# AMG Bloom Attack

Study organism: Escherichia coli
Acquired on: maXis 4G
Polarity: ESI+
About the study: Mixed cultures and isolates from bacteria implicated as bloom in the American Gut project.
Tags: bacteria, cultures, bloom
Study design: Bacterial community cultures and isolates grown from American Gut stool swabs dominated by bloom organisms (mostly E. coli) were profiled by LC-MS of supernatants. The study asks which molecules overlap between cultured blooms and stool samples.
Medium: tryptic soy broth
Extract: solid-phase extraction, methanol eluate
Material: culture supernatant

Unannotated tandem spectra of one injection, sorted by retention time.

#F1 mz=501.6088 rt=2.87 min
strong (>30%): 86.066 136.028 185.100 213.085 229.074 383.092
medium (5-30%): 116.029 120.038 127.041 155.025 183.085 186.104 214.086 217.054 230.078 233.046 245.041 261.031 286.076 376.089 384.093 388.061 399.061 400.059 408.046
weak (<5%): 119.005 137.030 337.104

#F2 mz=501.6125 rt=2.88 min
strong (>30%): 86.066 136.028 185.100 213.085 229.076 383.097
medium (5-30%): 116.029 120.038 127.042 155.027 183.086 186.105 195.048 217.058 230.035 230.079 245.043 261.033 286.080 376.094 384.101 399.064 408.047 473.111
weak (<5%): 98.026 214.088 302.040 342.072

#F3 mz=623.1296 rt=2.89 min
strong (>30%): 229.077
medium (5-30%): 86.066 167.024 212.032 230.081 281.055 309.040 395.060 440.101 606.111 607.110
weak (<5%): 120.040 156.047 183.087 217.061 227.025 230.037 245.041 396.059 441.102 492.075 623.132

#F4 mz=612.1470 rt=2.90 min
strong (>30%): 174.007 199.077 245.033 259.067 287.053 344.066
medium (5-30%): 86.066 116.031 120.040 169.076 171.092 175.011 183.088 195.047 197.061 199.040 217.062 227.027 229.076 230.036 288.059 296.097 298.112 342.067 345.067 455.111 583.122 584.137

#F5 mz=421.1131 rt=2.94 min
strong (>30%): 151.076 207.049 215.073
medium (5-30%): 152.078 179.063 208.053 216.073

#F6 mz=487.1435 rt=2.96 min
strong (>30%): 132.040 188.086 215.074 273.077 374.094 487.145
medium (5-30%): 86.070 105.038 116.033 117.021 120.042 130.025 146.052 189.088 216.075 229.064 245.090 246.094 274.083 370.102
weak (<5%): 129.030 133.044 160.028 189.045 230.074 272.078 371.106 375.090

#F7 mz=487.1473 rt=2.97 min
strong (>30%): 132.041 188.088 215.076 273.081 487.149
medium (5-30%): 105.037 110.042 116.036 117.024 120.045 129.031 130.027 131.031 133.043 146.053 189.090 216.074 229.062 229.086 245.092 272.079 274.083 275.058 374.100 375.094 441.156 485.113
weak (<5%): 217.082

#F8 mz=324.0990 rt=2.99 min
strong (>30%): 179.067 324.099
medium (5-30%): 137.032 150.036 151.079 207.054
weak (<5%): 121.043 123.055 138.039 151.044 152.086 164.043 165.051 166.062 167.068 178.025 180.069 208.057 278.107

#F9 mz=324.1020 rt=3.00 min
strong (>30%): 179.068 324.102
medium (5-30%): 123.057 137.032 150.036 151.045 151.080 178.022 207.056
weak (<5%): 109.046 121.043 122.053 136.059 138.038 152.047 164.048 165.055 167.071 180.073 181.079 208.062 278.110

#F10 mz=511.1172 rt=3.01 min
strong (>30%): 130.030 227.057 255.044 283.032
medium (5-30%): 228.060 229.093 256.047 284.035 380.058
weak (<5%): 131.032 158.018

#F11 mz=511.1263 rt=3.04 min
strong (>30%): 130.031 227.061 255.048 283.035
medium (5-30%): 86.077 120.048 228.063 229.095 230.102 245.050 256.052 284.040 380.064
weak (<5%): 131.034 282.073 342.093

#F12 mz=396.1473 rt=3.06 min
strong (>30%): 86.075 154.046 212.066 223.092 229.099 353.110
medium (5-30%): 116.040 117.049 126.058 154.088 156.042 168.042 169.049 183.049 185.060 186.059 194.071 195.045 197.056 213.070 219.063 223.034 247.051 269.081 279.065 280.109 325.120 354.113

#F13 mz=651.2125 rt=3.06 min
strong (>30%): 244.071
medium (5-30%): 86.076 147.041 215.086 229.097 245.071 309.106 408.149
weak (<5%): 230.055 354.135 440.142

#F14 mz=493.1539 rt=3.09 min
strong (>30%): 194.074 223.093 279.071
medium (5-30%): 124.049 138.023 154.088 195.077 215.088 224.098 229.101 269.090 280.073 348.110 349.117 376.104 377.107 447.161 493.151
weak (<5%): 86.078 116.043 120.053 136.048 251.078 448.159

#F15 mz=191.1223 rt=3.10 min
strong (>30%): 115.085
medium (5-30%): 77.027 77.042 99.058 110.072 115.018 116.087 117.057 123.036 133.036 150.996 164.061 165.015 170.025 173.117
weak (<5%): 173.063 191.119

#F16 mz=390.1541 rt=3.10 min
strong (>30%): 132.052 188.102 277.094 390.154
medium (5-30%): 86.078 105.048 118.038 120.054 130.036 131.041 159.069 189.106 231.099 245.110 273.098 274.107 278.098
weak (<5%): 117.032 117.044 119.048 133.058 146.065

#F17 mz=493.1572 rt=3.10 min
strong (>30%): 194.076 223.096 279.074
medium (5-30%): 86.076 110.072 116.044 124.049 136.046 138.024 154.089 182.077 195.080 213.102 218.088 224.097 229.105 230.109 251.086 269.092 280.080 348.116 349.123 376.104 377.124 447.160 491.081 491.130 493.153

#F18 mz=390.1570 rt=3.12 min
strong (>30%): 132.052 188.104 273.102 277.097 390.157
medium (5-30%): 86.078 120.055 130.037 131.045 189.107 231.101 245.113 278.101
weak (<5%): 105.047 117.031 119.047 133.056 143.057 217.121 274.108

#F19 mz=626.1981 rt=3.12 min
strong (>30%): 178.023 183.110 206.012 211.100 273.077 301.066 326.139 398.099
medium (5-30%): 116.046 160.017 179.025 188.005 207.015 212.103 229.106 274.081 302.070 327.141 399.101 511.160
weak (<5%): 184.114 512.160

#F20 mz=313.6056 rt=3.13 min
strong (>30%): 116.047 178.026 206.014 273.080 301.071
medium (5-30%): 86.079 105.048 160.018 179.029 183.113 188.007 207.019 274.081 302.076
weak (<5%): 117.049 132.028 136.025 187.024 217.028 255.073

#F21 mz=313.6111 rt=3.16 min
strong (>30%): 116.049 178.028 206.019 273.083 301.074
medium (5-30%): 86.080 120.059 160.021 183.116 274.086 302.075
weak (<5%): 117.051 122.075 132.034 166.056 186.062 255.076

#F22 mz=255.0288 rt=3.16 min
strong (>30%): 181.042 227.040 255.029
medium (5-30%): 154.036 155.034 179.024 182.042 209.030 228.043 237.022
weak (<5%): 153.026 180.035 191.026 238.023

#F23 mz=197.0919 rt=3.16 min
strong (>30%): 197.092
medium (5-30%): 98.039 110.049 111.070 154.047 156.025 169.103
weak (<5%): 91.035 104.048 108.068 109.026 119.041 123.036 124.089 125.076 134.067 139.028 142.095 152.014 170.106 173.201 173.786 173.952 182.980 190.951 195.019

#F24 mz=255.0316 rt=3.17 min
strong (>30%): 181.043 227.041 255.031
medium (5-30%): 154.036 209.033 228.043 237.025
weak (<5%): 155.032 180.032 182.035

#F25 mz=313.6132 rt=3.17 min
strong (>30%): 116.050 178.029 206.019 273.087 301.076
medium (5-30%): 86.081 118.056 120.059 122.075 160.025 179.033 183.118 188.004 205.040 268.084 274.085 302.075
weak (<5%): 117.050 123.083 132.033 149.114 156.055 178.004 187.028 217.038 228.105 255.075 277.170

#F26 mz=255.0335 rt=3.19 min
strong (>30%): 181.046 227.042 255.034
medium (5-30%): 83.035 84.025 123.059 140.028 147.070 154.040 155.038 158.086 163.062 167.093 179.090 182.046 183.996 195.071 201.111 207.111 209.036 210.039 224.025 228.044 234.038 236.032 236.061 237.019 239.050

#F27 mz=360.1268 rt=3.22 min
strong (>30%): 103.024 270.109 282.105 300.113 360.125
medium (5-30%): 155.049 156.058 168.051 169.059 170.069 180.051 182.070 184.056 194.067 212.102 214.051 224.109 230.087 242.116 244.092 254.120 258.119 298.103 301.113 314.130 324.119 342.121 358.124

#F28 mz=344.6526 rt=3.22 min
strong (>30%): 147.055 153.075 209.115 221.130 227.070 244.098 249.124 250.123
medium (5-30%): 84.036 101.055 127.065 130.032 137.086 140.087 142.084 151.099 157.085 175.093 179.087 186.064 193.137 206.070 217.103 222.132 229.122 243.104 245.097 297.142

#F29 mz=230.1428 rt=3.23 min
strong (>30%): 86.084 132.083
medium (5-30%): 99.067 181.070 184.144
weak (<5%): 120.063 155.125 230.142

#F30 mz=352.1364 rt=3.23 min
strong (>30%): 179.093 235.076 352.136
medium (5-30%): 123.037 180.095 194.088 195.092 236.077
weak (<5%): 120.028 137.088 307.158

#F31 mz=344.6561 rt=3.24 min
strong (>30%): 147.053 153.077 193.145 221.135 223.126 244.096 249.125
medium (5-30%): 84.032 85.037 97.015 98.086 110.055 125.092 130.039 149.049 151.102 152.114 201.030 209.006 209.115 222.129 223.062 224.030 229.124 250.122 258.043 299.128 343.133

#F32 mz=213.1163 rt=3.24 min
strong (>30%): 213.115
medium (5-30%): 86.087 95.071 98.046 100.060 124.103 137.118 141.033 149.927 161.989 163.009 166.118 170.977 172.942 184.989 185.038 198.994 211.119
weak (<5%): 85.914 140.074 154.048 167.115 173.996 184.128 195.081 197.128

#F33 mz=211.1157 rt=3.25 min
strong (>30%): 211.116
medium (5-30%): 86.086 154.050
weak (<5%): 98.045 99.066 115.070 115.989 120.064 123.100 125.055 126.060 136.097 138.112 140.032 141.996 151.031 155.138 156.136 157.078 161.991 164.091 168.122 183.104 183.124 184.134 187.874 193.001 194.068

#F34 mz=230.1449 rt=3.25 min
strong (>30%): 132.083 181.076
medium (5-30%): 86.084 87.088 114.863 125.053 129.051 133.089 141.048 143.944 153.078 175.050 184.094 184.134 189.019 190.020 205.097 206.031 211.022 224.926

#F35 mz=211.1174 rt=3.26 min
strong (>30%): 211.118
medium (5-30%): 86.084 183.126
weak (<5%): 87.088 98.048 114.077 124.029 126.026 135.075 138.110 140.128 143.977 154.052 155.057 155.133 157.138 167.133 168.098 169.935 178.061 180.046 182.095 184.109 185.141 192.130 192.918 193.132 203.007

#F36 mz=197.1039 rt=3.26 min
strong (>30%): 197.103
medium (5-30%): 100.064 154.054 169.119
weak (<5%): 98.035 98.049 110.040 113.048 124.095 125.101 125.949 137.117 140.945 142.126 149.087 151.132 153.050 154.925 155.060 160.073 163.019 166.080 169.029 172.952 188.037

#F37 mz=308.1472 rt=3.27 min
strong (>30%): 123.029 127.094 136.059 165.036 182.057
medium (5-30%): 91.039 98.050 107.009 112.060 120.065 135.099 137.103 141.041 142.063 157.038 166.058 168.010 170.031 183.066 200.038 215.109 218.092 231.148 247.095 262.117 267.217 291.105 306.161

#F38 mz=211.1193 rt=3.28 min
strong (>30%): 211.120
medium (5-30%): 86.087 114.075 138.111 154.054
weak (<5%): 85.028 85.092 87.086 88.087 98.040 108.057 110.059 120.964 139.068 148.050 153.047 155.055 155.136 160.039 165.115 167.136 169.057 171.093 180.023 183.129 188.070 194.052 203.970

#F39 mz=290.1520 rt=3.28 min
strong (>30%): 248.109 290.152
medium (5-30%): 86.087 110.056 136.045 148.071 161.088 164.063 168.033 204.050 205.061 247.106 262.160
weak (<5%): 122.033 123.103 137.055 141.086 162.050 166.088 176.058 194.103 204.080 224.129 234.168 249.112 263.089 270.060 281.081

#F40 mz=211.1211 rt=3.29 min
strong (>30%): 86.086 211.122
medium (5-30%): 98.048 154.056 183.132
weak (<5%): 84.071 87.079 99.054 114.077 120.966 138.114 143.981 149.968 153.051 155.066 164.091 166.107 168.053 182.096 184.135 192.888

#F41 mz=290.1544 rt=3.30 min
strong (>30%): 248.111 290.156
medium (5-30%): 81.037 101.951 110.059 117.062 129.086 130.051 136.056 137.052 144.968 148.031 149.074 151.071 157.053 162.085 176.064 178.130 193.114 204.057 205.064 207.087 223.136 247.099 251.120 252.125 268.148 288.142

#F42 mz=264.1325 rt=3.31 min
strong (>30%): 120.069 166.069
medium (5-30%): 86.089 99.071 120.042 156.071 167.071 262.086
weak (<5%): 100.079 103.042 118.050 131.034 135.075 169.059 169.089 183.060 189.056 196.091 200.995 201.152 206.120 212.058 217.107 218.123 238.170 242.028 245.113 253.079

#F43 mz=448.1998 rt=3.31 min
strong (>30%): 120.069
medium (5-30%): 130.051 146.083 156.088 169.059 170.070 206.095 215.062 216.073 216.084 217.079 229.135 265.130 331.133 420.148
weak (<5%): 86.088 103.042 129.051 171.081 183.073 197.062 211.122 236.111 244.102 299.106 374.156 402.145 421.163

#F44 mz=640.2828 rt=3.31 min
strong (>30%): 192.057 211.123 220.050 287.122 288.124 315.113 326.176 360.157 412.155
medium (5-30%): 86.088 116.061 147.040 154.106 174.048 180.091 181.084 183.131 193.062 202.043 221.051 229.130 263.114 316.111 327.177 344.153 413.155 415.168 525.228

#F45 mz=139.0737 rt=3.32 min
strong (>30%): 139.074
medium (5-30%): 81.039 91.045 94.064 109.046 110.053 116.960 121.017 121.064 124.052
weak (<5%): 77.935 79.049 96.055 96.073 121.046 121.101

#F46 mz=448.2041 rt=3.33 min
strong (>30%): 120.068 420.149
medium (5-30%): 115.043 118.056 121.071 128.052 130.053 131.060 132.091 166.050 170.079 206.101 214.066 215.058 216.081 217.080 225.111 229.081 229.134 239.087 255.075 265.127 268.071 331.103 331.132 374.156 376.170 448.198

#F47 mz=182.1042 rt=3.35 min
strong (>30%): 136.102 182.105
medium (5-30%): 80.044 81.041 84.951 106.024 117.065 118.910 123.033 123.073 123.105 126.053 128.116 130.956 134.920 137.104 138.116 141.946 148.968 153.132 155.113 159.954 160.955 164.058 165.117 166.980 169.040 177.968

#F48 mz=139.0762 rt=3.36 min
strong (>30%): 139.078
medium (5-30%): 80.963 108.060 109.057 120.053 121.044 121.068 122.061 124.043

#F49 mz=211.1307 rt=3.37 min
strong (>30%): 211.131
medium (5-30%): 86.090 138.117 169.062 193.049 193.065
weak (<5%): 81.070 98.058 113.103 114.072 114.089 122.089 153.059 154.051 167.137 168.123 170.067 183.139 192.051 194.065

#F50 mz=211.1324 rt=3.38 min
strong (>30%): 211.132
medium (5-30%): 86.092 169.068 193.067
weak (<5%): 83.091 84.075 98.053 114.088 115.033 125.981 127.080 137.054 138.121 140.038 141.088 143.983 146.988 149.055 149.931 153.053 167.047 168.065 175.103 183.136 185.117 187.835 195.119 198.045

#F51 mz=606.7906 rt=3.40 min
strong (>30%): 136.070 230.103
medium (5-30%): 86.094 116.065 120.073 127.080 133.056 154.114 155.074 181.085 183.141 217.126 227.092 231.107 245.113 326.159 337.210 342.161 344.166 345.172 365.202 399.184 455.249 472.274 583.291 584.291 594.293 595.303
